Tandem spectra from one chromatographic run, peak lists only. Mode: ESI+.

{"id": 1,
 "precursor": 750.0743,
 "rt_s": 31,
 "msms": [[127.0724, 6], [128.0668, 5], [129.0519, 100], [284.8930, 6], [425.9203, 5], [452.9061, 5], [472.9539, 5], [488.9004, 5], [505.1673, 5], [555.2257, 5], [561.8525, 4], [587.8126, 5], [622.0262, 27], [626.1909, 5], [641.0183, 5], [644.0064, 14]]}

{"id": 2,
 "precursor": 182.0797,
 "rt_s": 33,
 "msms": [[79.0578, 4], [81.0521, 4], [96.0473, 5], [119.0502, 25], [123.0449, 39], [136.0763, 100], [137.0580, 6], [147.0437, 11], [157.9741, 4], [158.9706, 5], [159.9707, 22], [165.0546, 65], [166.0558, 7], [182.0818, 36]]}

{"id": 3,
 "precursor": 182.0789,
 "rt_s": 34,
 "msms": [[87.0448, 8], [91.0528, 13], [97.9684, 12], [97.9967, 6], [113.9646, 5], [119.0495, 28], [120.9735, 5], [123.0451, 32], [129.9556, 5], [135.0561, 6], [135.0898, 6], [136.0754, 84], [141.9588, 9], [154.0488, 6], [159.9674, 15], [165.0542, 100], [177.9824, 10], [182.0782, 34]]}

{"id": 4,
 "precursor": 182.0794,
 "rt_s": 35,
 "msms": [[97.9688, 7], [119.0478, 11], [123.0439, 16], [136.0750, 94], [141.9574, 12], [147.0435, 9], [159.9636, 7], [165.0537, 100], [166.0552, 6], [182.0802, 73]]}

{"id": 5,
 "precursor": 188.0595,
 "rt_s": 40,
 "msms": [[105.9359, 63], [118.9418, 39], [123.9415, 46], [128.9503, 63], [133.0977, 61], [145.9292, 52], [149.0014, 46], [163.0254, 61], [163.9396, 39], [170.0805, 100], [171.1011, 41]]}

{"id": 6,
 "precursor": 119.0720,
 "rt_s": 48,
 "msms": [[85.9880, 69], [91.0530, 56], [94.0190, 100], [96.9915, 62], [101.0565, 66], [107.9495, 100]]}

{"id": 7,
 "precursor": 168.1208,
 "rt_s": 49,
 "msms": [[84.9602, 13], [89.0590, 44], [133.0851, 5], [151.0958, 100], [152.0976, 8]]}

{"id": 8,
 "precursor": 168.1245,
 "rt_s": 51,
 "msms": [[84.9588, 34], [89.0600, 25], [125.9894, 11], [151.0529, 10], [151.0959, 100], [155.0661, 9], [162.0082, 12], [168.1218, 7]]}

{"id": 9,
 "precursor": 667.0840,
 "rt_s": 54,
 "msms": [[125.9916, 5], [227.9234, 4], [245.9308, 4], [250.9144, 4], [285.9543, 5], [288.9844, 4], [290.0018, 4], [309.9529, 7], [427.9366, 5], [540.0109, 14], [622.0281, 100], [623.0375, 11]]}

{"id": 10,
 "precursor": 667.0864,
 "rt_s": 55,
 "msms": [[90.9751, 5], [188.0035, 6], [250.9093, 6], [268.9191, 6], [289.9450, 6], [310.0109, 7], [357.0036, 6], [360.9085, 7], [393.9667, 6], [413.9798, 6], [455.9879, 12], [475.9860, 8], [540.0044, 13], [558.0105, 11], [609.4702, 7], [622.0228, 100], [623.0057, 11], [623.0481, 13]]}

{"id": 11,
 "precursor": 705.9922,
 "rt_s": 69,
 "msms": [[84.9610, 9], [86.0745, 8], [102.9651, 9], [395.9820, 8], [491.9145, 6], [552.3995, 8], [562.0260, 7], [573.4670, 13], [602.0121, 7], [631.2131, 8], [634.0482, 8], [643.0397, 7], [644.0121, 100], [645.0072, 21], [645.0443, 10], [646.0118, 15], [658.0033, 10], [704.0267, 7]]}

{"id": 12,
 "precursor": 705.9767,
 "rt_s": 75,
 "msms": [[84.9116, 4], [183.9675, 8], [235.0007, 4], [267.9314, 5], [288.9278, 5], [398.9613, 5], [414.9885, 4], [468.9052, 4], [488.0598, 12], [517.9667, 5], [553.7850, 5], [557.0485, 6], [561.9965, 12], [569.9270, 5], [602.0290, 14], [622.0344, 10], [644.0067, 100], [645.0109, 29]]}

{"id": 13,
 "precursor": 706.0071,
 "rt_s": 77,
 "msms": [[177.0029, 7], [243.9299, 5], [246.9596, 5], [325.9583, 5], [330.9791, 7], [341.2336, 6], [411.9754, 7], [435.9621, 5], [456.9819, 9], [493.9355, 8], [575.2043, 8], [582.0332, 13], [602.0237, 12], [603.0342, 6], [609.2089, 5], [622.0516, 10], [643.9580, 7], [644.0128, 100]]}

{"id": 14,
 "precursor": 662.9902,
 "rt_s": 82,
 "msms": [[204.9719, 7], [226.9136, 8], [227.9929, 8], [247.9958, 9], [267.1024, 10], [365.9748, 8], [368.0698, 7], [383.8307, 8], [398.9520, 9], [457.9770, 9], [502.9091, 9], [510.7970, 10], [525.0037, 8], [558.0135, 10], [622.0261, 100], [642.9357, 8], [659.9788, 25], [660.9805, 19]]}

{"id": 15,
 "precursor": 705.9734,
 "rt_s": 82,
 "msms": [[86.0966, 21], [89.0692, 7], [248.9655, 6], [254.9227, 6], [257.9409, 7], [309.1753, 8], [368.7885, 7], [373.9645, 7], [415.9812, 9], [560.9479, 6], [582.0258, 7], [583.0170, 6], [597.1765, 8], [602.0350, 7], [644.0100, 100], [645.0203, 18], [657.9812, 6], [705.9785, 64]]}

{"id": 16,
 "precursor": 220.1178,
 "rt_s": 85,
 "msms": [[90.0573, 14], [91.0576, 20], [116.0326, 9], [119.0500, 11], [119.0726, 8], [130.0871, 11], [134.9576, 6], [136.9340, 8], [149.1319, 8], [170.0763, 8], [176.9317, 8], [178.0924, 11], [184.0928, 5], [195.9436, 9], [202.1087, 35], [220.1200, 100]]}

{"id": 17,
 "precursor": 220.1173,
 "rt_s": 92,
 "msms": [[85.0677, 4], [87.0453, 4], [90.0584, 11], [95.0508, 7], [103.0337, 5], [103.0738, 10], [116.0375, 13], [124.0798, 7], [160.0964, 6], [167.0914, 7], [184.0977, 26], [202.0716, 7], [202.1039, 32], [202.9976, 8], [220.1192, 100]]}

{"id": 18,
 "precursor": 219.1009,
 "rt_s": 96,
 "msms": [[101.0147, 36], [113.0596, 23], [121.1022, 21], [125.9826, 23], [133.0095, 18], [141.0205, 23], [162.0028, 25], [171.9032, 32], [172.1003, 26], [194.9534, 23], [195.0027, 15], [202.1023, 23], [208.9322, 23], [216.1931, 21], [217.0346, 19], [217.1110, 100]]}

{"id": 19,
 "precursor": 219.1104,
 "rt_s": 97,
 "msms": [[90.0530, 17], [124.0776, 13], [148.9918, 9], [162.9881, 22], [169.0355, 17], [177.9901, 23], [191.9450, 11], [194.9465, 24], [197.9183, 14], [202.1090, 36], [203.1751, 10], [203.8746, 16], [217.1043, 100], [219.1074, 36]]}

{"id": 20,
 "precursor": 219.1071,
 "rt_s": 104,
 "msms": [[105.0109, 11], [131.0018, 16], [137.0369, 15], [155.0094, 14], [156.1066, 23], [176.9949, 19], [195.0037, 16], [209.1623, 11], [217.1044, 100], [217.1627, 17], [219.1090, 83]]}

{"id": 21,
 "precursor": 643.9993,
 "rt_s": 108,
 "msms": [[186.9713, 32], [193.9733, 32], [222.9664, 28], [342.0317, 31], [411.0243, 45], [432.9149, 33], [495.9249, 28], [513.9727, 50], [532.1545, 29], [546.0374, 37], [559.0677, 28], [561.1475, 29], [598.1504, 32], [599.9667, 33], [602.0178, 46], [603.0167, 47], [603.8973, 41], [640.9962, 100]]}

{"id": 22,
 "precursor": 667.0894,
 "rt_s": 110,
 "msms": [[214.1199, 7], [219.0419, 9], [226.9184, 9], [266.9518, 7], [289.0993, 9], [331.8873, 7], [351.9550, 13], [370.0832, 9], [393.9592, 7], [396.9602, 8], [411.9729, 10], [458.9743, 7], [482.9006, 7], [507.9675, 7], [531.7869, 10], [622.0298, 100], [623.0344, 15], [633.0755, 8]]}

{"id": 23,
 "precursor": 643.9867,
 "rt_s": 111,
 "msms": [[120.9760, 53], [149.0376, 60], [185.0285, 57], [194.0177, 47], [262.8618, 53], [314.9566, 64], [317.0689, 51], [329.0115, 74], [376.9463, 77], [524.0522, 64], [538.0005, 49], [562.0966, 72], [602.0189, 79], [603.0332, 98], [639.9586, 49], [641.0028, 87], [641.5110, 100], [642.2084, 47]]}

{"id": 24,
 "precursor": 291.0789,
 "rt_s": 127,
 "msms": [[115.0060, 11], [121.0151, 10], [133.0195, 8], [159.0332, 5], [161.0529, 5], [176.9551, 7], [189.0197, 5], [211.0515, 6], [221.0569, 7], [224.1155, 6], [231.0798, 11], [233.0623, 6], [246.0798, 6], [251.0843, 6], [272.0310, 6], [274.1410, 10], [289.0894, 100], [291.0782, 69]]}

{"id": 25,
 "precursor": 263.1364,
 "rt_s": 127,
 "msms": [[134.8436, 4], [261.1313, 100], [263.1369, 39]]}

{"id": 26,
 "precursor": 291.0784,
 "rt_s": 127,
 "msms": [[115.0028, 5], [122.0126, 4], [131.0824, 6], [135.0243, 8], [136.0878, 5], [146.0819, 5], [159.0333, 12], [183.0344, 7], [196.9938, 5], [201.1303, 4], [213.0984, 5], [231.0888, 11], [236.8339, 5], [266.1082, 4], [281.1216, 5], [289.0892, 100], [291.0803, 26]]}

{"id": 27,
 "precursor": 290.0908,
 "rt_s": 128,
 "msms": [[121.0031, 29], [121.0731, 22], [133.0600, 17], [143.8824, 23], [155.9860, 23], [161.0611, 23], [167.0793, 27], [195.0573, 24], [221.0870, 24], [223.1226, 22], [231.0558, 18], [231.0851, 100], [237.0251, 19], [265.0405, 23], [271.0890, 26], [272.0626, 25], [275.2574, 31], [284.0995, 23]]}

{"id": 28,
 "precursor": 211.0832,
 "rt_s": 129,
 "msms": [[84.9652, 5], [87.0427, 6], [95.0155, 5], [101.0599, 4], [113.0589, 4], [121.0861, 4], [127.0688, 7], [148.0393, 4], [154.0675, 7], [155.0619, 4], [167.0867, 4], [177.0910, 4], [179.0479, 4], [189.0376, 6], [190.9554, 4], [192.9843, 4], [193.1217, 4], [211.0845, 100]]}

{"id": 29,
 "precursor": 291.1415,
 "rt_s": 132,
 "msms": [[105.0676, 8], [111.0802, 7], [116.0681, 7], [120.8375, 12], [128.0694, 7], [139.0111, 12], [144.0997, 9], [151.0439, 8], [167.0013, 12], [174.1001, 9], [194.1162, 9], [200.0207, 9], [203.0746, 9], [233.1042, 8], [259.1121, 16], [265.0835, 8], [289.1332, 12], [291.1392, 100]]}

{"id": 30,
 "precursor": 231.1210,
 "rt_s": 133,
 "msms": [[95.0486, 7], [105.0689, 16], [107.0499, 7], [107.0899, 17], [153.0386, 9], [159.0974, 16], [187.0749, 10], [189.1102, 9], [211.0992, 8], [222.0388, 6], [231.1203, 100]]}

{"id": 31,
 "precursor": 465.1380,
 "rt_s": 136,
 "msms": [[127.0852, 10], [133.0848, 8], [149.1302, 8], [161.8939, 8], [207.0280, 8], [221.0841, 8], [240.0004, 8], [281.1028, 10], [301.0497, 14], [309.0618, 8], [315.0818, 14], [319.1025, 9], [360.9058, 8], [365.1067, 8], [382.3185, 11], [385.0083, 8], [421.9753, 8], [465.1396, 100]]}

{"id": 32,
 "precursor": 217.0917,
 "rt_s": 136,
 "msms": [[144.0850, 100], [150.9480, 19], [154.0687, 26], [172.1305, 22], [174.1846, 29], [182.0294, 30], [192.9217, 27], [207.1259, 33], [209.1332, 27], [212.9458, 33]]}

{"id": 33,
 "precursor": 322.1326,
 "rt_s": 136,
 "msms": [[83.0883, 8], [125.0209, 7], [136.9863, 7], [159.0068, 10], [171.1397, 12], [188.1075, 8], [204.1146, 10], [233.0716, 11], [261.1335, 7], [262.1285, 8], [263.0986, 11], [269.0866, 8], [278.0968, 7], [297.9428, 8], [303.1347, 10], [307.0505, 8], [320.1384, 100], [322.1347, 23]]}

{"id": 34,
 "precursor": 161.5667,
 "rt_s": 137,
 "msms": [[91.0215, 17], [100.0285, 15], [113.0352, 16], [117.0368, 17], [120.9690, 23], [125.8727, 12], [126.0431, 15], [126.1060, 15], [130.9461, 9], [130.9990, 13], [137.0651, 19], [137.9638, 13], [139.0530, 100], [141.0458, 15], [143.0676, 16], [145.0156, 21], [148.0591, 74], [149.8272, 9]]}

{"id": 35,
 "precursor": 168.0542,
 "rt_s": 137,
 "msms": [[79.0244, 6], [84.9593, 8], [114.9709, 5], [122.9761, 5], [126.0422, 6], [132.9679, 5], [139.0520, 27], [143.0022, 6], [143.9976, 6], [144.9581, 5], [146.0442, 5], [147.0398, 7], [148.0545, 13], [150.9977, 7], [151.0255, 5], [155.0483, 13], [159.0354, 5], [168.0546, 100]]}

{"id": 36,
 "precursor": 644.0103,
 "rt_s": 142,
 "msms": [[198.9645, 9], [214.0898, 8], [229.0210, 7], [265.1499, 8], [277.0801, 9], [321.2321, 7], [350.9632, 9], [408.4710, 9], [409.0895, 8], [415.0443, 9], [523.1082, 8], [550.2849, 8], [562.0157, 8], [576.0182, 8], [596.1099, 11], [601.1500, 9], [640.9867, 14], [644.0087, 100]]}

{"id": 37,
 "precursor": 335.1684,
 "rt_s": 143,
 "msms": [[96.0448, 12], [127.0385, 20], [169.0557, 9], [172.0706, 8], [182.0932, 8], [191.0505, 9], [217.0709, 8], [227.2005, 13], [229.0263, 10], [247.1734, 9], [255.2150, 8], [289.1721, 8], [304.0795, 10], [306.1407, 9], [311.9384, 13], [333.1154, 16], [333.1945, 10], [335.1656, 100]]}

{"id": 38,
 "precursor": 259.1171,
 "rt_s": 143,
 "msms": [[131.1272, 6], [167.0726, 4], [177.0877, 4], [196.0744, 5], [201.1450, 6], [225.0776, 4], [226.0641, 6], [229.1349, 5], [241.1014, 3], [242.0948, 3], [243.0184, 4], [243.1230, 3], [243.1496, 5], [252.9404, 3], [253.0564, 9], [257.2502, 4], [259.1159, 100]]}

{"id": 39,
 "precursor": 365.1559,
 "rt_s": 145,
 "msms": [[363.1628, 100], [365.1574, 98]]}

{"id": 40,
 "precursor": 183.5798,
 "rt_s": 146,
 "msms": [[97.9677, 20], [100.9918, 15], [115.0314, 8], [126.0440, 36], [139.0513, 29], [140.0460, 7], [141.0463, 8], [141.9612, 16], [147.0476, 11], [148.0561, 47], [159.9661, 18], [160.0556, 9], [161.0633, 100], [162.0664, 11], [163.0276, 38], [165.0870, 8], [171.0213, 11], [181.0956, 15]]}

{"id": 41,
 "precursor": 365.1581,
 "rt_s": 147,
 "msms": [[305.1543, 12], [363.1624, 100], [365.1591, 13]]}

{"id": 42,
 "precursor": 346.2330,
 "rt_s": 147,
 "msms": [[89.0595, 36], [133.0858, 44], [134.0892, 4], [177.1123, 18], [221.1389, 4], [327.2012, 100], [328.2049, 28], [329.2076, 5], [344.2263, 6]]}

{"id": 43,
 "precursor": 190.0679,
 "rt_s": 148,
 "msms": [[80.9464, 3], [86.0209, 4], [120.9514, 2], [126.0458, 9], [133.0312, 9], [134.9435, 3], [139.0539, 24], [145.0214, 2], [161.0622, 25], [166.9587, 2], [167.0372, 9], [168.9736, 6], [171.0834, 4], [173.1010, 5], [177.0578, 3], [181.0352, 5], [184.0562, 3], [190.0685, 100]]}

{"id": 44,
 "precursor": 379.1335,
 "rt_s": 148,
 "msms": [[163.0255, 5], [251.0810, 5], [265.0914, 4], [277.0961, 8], [319.1391, 21], [377.1429, 100], [379.1323, 68]]}

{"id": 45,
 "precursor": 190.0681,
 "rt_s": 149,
 "msms": [[77.0047, 5], [83.0916, 7], [100.9901, 5], [114.9973, 7], [120.0075, 4], [124.9842, 5], [130.0503, 6], [139.0507, 15], [148.0368, 7], [155.0455, 5], [156.0137, 4], [161.0653, 16], [162.0566, 4], [163.0296, 6], [166.9796, 4], [167.9792, 4], [169.0133, 5], [190.0667, 100]]}

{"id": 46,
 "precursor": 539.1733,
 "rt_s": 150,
 "msms": [[87.0568, 9], [95.0853, 8], [124.9959, 8], [130.1570, 7], [153.0425, 8], [177.1189, 8], [247.9983, 8], [265.1683, 8], [285.1672, 7], [323.1621, 9], [347.0480, 7], [420.2216, 10], [439.2385, 10], [444.6731, 11], [453.1623, 8], [489.3768, 9], [537.2042, 15], [539.1729, 100]]}

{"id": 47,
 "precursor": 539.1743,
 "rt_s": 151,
 "msms": [[102.0663, 11], [117.0915, 7], [133.0817, 7], [237.1644, 8], [244.0925, 7], [270.8202, 7], [327.1748, 7], [331.0248, 8], [331.1712, 8], [348.6958, 11], [359.0303, 10], [361.9554, 9], [395.0891, 8], [419.2231, 18], [445.2592, 7], [457.1452, 8], [495.0411, 8], [539.1750, 100]]}

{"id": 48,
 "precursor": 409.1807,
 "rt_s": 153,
 "msms": [[407.1892, 100], [409.1815, 88]]}

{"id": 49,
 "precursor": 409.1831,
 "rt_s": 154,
 "msms": [[407.1893, 76], [409.1839, 100]]}

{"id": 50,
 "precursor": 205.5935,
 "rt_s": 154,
 "msms": [[116.9130, 6], [117.0379, 6], [126.0446, 7], [139.0499, 36], [143.0003, 6], [145.0154, 17], [148.0564, 20], [152.0645, 6], [161.0637, 41], [161.8036, 8], [163.0289, 42], [172.0735, 4], [174.0742, 7], [175.1289, 5], [177.0426, 4], [181.0126, 8], [183.0773, 100], [189.0423, 9]]}

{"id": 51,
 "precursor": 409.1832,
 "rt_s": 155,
 "msms": [[349.1831, 14], [407.1884, 100], [409.1838, 35]]}

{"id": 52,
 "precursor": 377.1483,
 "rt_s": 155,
 "msms": [[99.0432, 3], [131.0007, 3], [170.0750, 7], [172.0885, 6], [179.0754, 6], [216.0791, 11], [226.0932, 4], [243.0863, 43], [244.0894, 6], [258.1223, 3], [261.0876, 3], [270.1916, 4], [283.1094, 3], [316.0292, 3], [321.1660, 3], [324.0342, 4], [331.1352, 3], [377.1447, 100]]}

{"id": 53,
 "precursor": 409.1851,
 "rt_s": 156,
 "msms": [[349.1830, 11], [407.1880, 100], [409.1862, 12]]}

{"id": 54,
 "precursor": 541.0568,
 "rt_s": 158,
 "msms": [[156.0118, 30], [157.0135, 7], [271.0326, 100], [272.0342, 13], [273.0250, 6]]}

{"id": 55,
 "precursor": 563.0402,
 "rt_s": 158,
 "msms": [[156.0121, 7], [271.0162, 4], [293.0131, 100], [294.0180, 26], [295.0129, 9], [310.9881, 5], [481.2655, 17], [549.2717, 10], [561.3931, 4]]}

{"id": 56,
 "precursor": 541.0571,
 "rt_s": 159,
 "msms": [[156.0116, 33], [271.0322, 100], [272.0313, 12], [273.0303, 12]]}

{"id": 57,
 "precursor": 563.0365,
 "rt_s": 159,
 "msms": [[131.0936, 6], [167.0654, 5], [197.9654, 5], [241.0827, 5], [267.0904, 5], [293.0156, 100], [294.0183, 18], [295.0133, 21], [311.0245, 21], [368.0644, 5], [380.1112, 5], [414.0353, 6], [417.9331, 5], [421.2310, 5], [447.1667, 7], [481.2657, 11], [499.0550, 5], [500.2943, 5]]}

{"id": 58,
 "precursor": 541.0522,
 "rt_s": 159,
 "msms": [[156.0105, 28], [269.1255, 4], [270.9389, 5], [271.0310, 100], [272.0328, 11], [273.0255, 7], [299.0887, 4], [425.1864, 4]]}

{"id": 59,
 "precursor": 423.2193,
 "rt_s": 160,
 "msms": [[120.9629, 5], [154.9887, 8], [171.1165, 6], [185.0465, 8], [192.0680, 7], [262.0925, 6], [286.1399, 6], [302.1338, 6], [322.1244, 8], [345.1886, 8], [358.0167, 5], [359.9056, 7], [363.1617, 15], [379.1543, 8], [405.3257, 7], [421.1674, 73], [421.2299, 23], [423.2184, 100]]}

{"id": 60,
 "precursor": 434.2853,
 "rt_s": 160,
 "msms": [[89.0597, 33], [133.0853, 34], [177.1121, 17], [221.1382, 5], [415.2535, 100], [416.2575, 21], [417.2587, 5], [432.2802, 32]]}

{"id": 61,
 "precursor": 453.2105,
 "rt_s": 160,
 "msms": [[305.0790, 2], [451.2160, 59], [453.2089, 100]]}

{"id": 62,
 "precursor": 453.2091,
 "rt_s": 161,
 "msms": [[451.2157, 48], [453.2105, 100]]}

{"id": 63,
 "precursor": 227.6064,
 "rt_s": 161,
 "msms": [[79.0557, 5], [89.0611, 11], [97.1023, 6], [123.0872, 6], [125.0767, 6], [139.0499, 16], [145.0154, 16], [161.0658, 28], [163.0279, 14], [174.0737, 8], [183.0791, 46], [189.0423, 29], [196.0918, 7], [205.0914, 100], [207.0562, 31], [207.7583, 6], [220.0746, 6], [225.0618, 7]]}

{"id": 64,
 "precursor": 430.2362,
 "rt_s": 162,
 "msms": [[89.0598, 34], [133.0858, 38], [177.1117, 18], [221.1378, 6], [415.2537, 100], [416.2570, 13]]}

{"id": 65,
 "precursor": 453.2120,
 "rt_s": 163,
 "msms": [[393.2104, 13], [451.2152, 100], [453.2128, 12]]}

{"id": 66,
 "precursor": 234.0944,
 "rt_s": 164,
 "msms": [[106.0268, 6], [118.9795, 10], [132.0689, 7], [133.0684, 9], [135.0532, 7], [148.0580, 6], [161.0632, 14], [168.0560, 6], [172.0152, 7], [181.0627, 7], [181.1186, 6], [183.0778, 33], [188.0325, 6], [196.0914, 8], [196.9299, 6], [205.0931, 14], [225.0775, 8], [234.0943, 100]]}

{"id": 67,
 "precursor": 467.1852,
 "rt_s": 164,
 "msms": [[407.1896, 8], [465.1934, 100], [467.1847, 44]]}

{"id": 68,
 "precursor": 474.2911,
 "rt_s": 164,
 "msms": [[87.0420, 31], [89.0627, 31], [133.0728, 16], [177.1089, 18], [202.0484, 15], [214.0901, 17], [221.1895, 17], [224.1306, 16], [239.0890, 28], [241.0537, 14], [261.1361, 19], [264.0676, 18], [334.1414, 17], [353.1411, 16], [385.2153, 17], [415.2580, 26], [429.2430, 30], [474.2936, 100]]}

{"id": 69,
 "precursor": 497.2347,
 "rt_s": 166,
 "msms": [[249.1327, 2], [292.1377, 2], [331.1767, 3], [451.2127, 3], [495.1591, 3], [495.2366, 47], [497.2330, 100]]}

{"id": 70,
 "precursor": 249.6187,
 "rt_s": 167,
 "msms": [[139.0515, 15], [145.0153, 14], [161.0681, 18], [163.0260, 20], [174.9980, 6], [177.0447, 8], [183.0775, 34], [189.0065, 8], [189.0448, 21], [205.0943, 41], [207.0524, 42], [208.0635, 8], [209.7621, 8], [218.1019, 13], [225.0514, 7], [227.1054, 100], [228.1019, 8], [233.0688, 37]]}

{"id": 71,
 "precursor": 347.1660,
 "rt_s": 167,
 "msms": [[110.1058, 10], [125.0015, 9], [131.0570, 13], [135.1164, 10], [151.0446, 15], [159.0886, 9], [162.9892, 11], [176.9746, 12], [183.0616, 9], [197.0573, 8], [200.1781, 8], [203.0012, 9], [204.0035, 10], [208.0140, 9], [233.0979, 10], [264.1409, 10], [330.1889, 9], [347.1660, 100]]}

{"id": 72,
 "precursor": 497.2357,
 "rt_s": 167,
 "msms": [[495.1863, 3], [495.2421, 54], [497.2348, 100]]}

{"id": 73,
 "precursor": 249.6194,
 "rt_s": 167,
 "msms": [[89.0601, 20], [139.0520, 12], [145.0192, 19], [161.0639, 36], [163.0269, 31], [174.0709, 7], [181.0392, 11], [182.0764, 6], [183.0754, 21], [189.0438, 38], [196.0885, 16], [202.0174, 6], [205.0911, 52], [207.0551, 44], [218.1037, 10], [227.1034, 100], [231.0518, 6], [233.0712, 38]]}

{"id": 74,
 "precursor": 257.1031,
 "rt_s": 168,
 "msms": [[89.0593, 27], [109.0530, 10], [116.9623, 9], [117.0723, 13], [133.1025, 9], [135.0933, 9], [138.0331, 10], [146.9993, 9], [147.0372, 9], [160.0451, 26], [176.9806, 9], [181.0868, 12], [197.0470, 9], [204.0712, 21], [205.0104, 19], [225.0893, 10], [241.1459, 14], [257.1035, 100]]}

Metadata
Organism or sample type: Homo sapiens
Mass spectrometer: maXis impact HD
Study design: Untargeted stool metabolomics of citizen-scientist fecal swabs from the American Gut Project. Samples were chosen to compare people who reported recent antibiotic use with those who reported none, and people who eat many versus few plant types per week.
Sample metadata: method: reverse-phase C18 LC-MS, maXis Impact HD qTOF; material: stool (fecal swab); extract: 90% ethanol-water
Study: American Gut Phase 1 - Metabolomics
MassIVE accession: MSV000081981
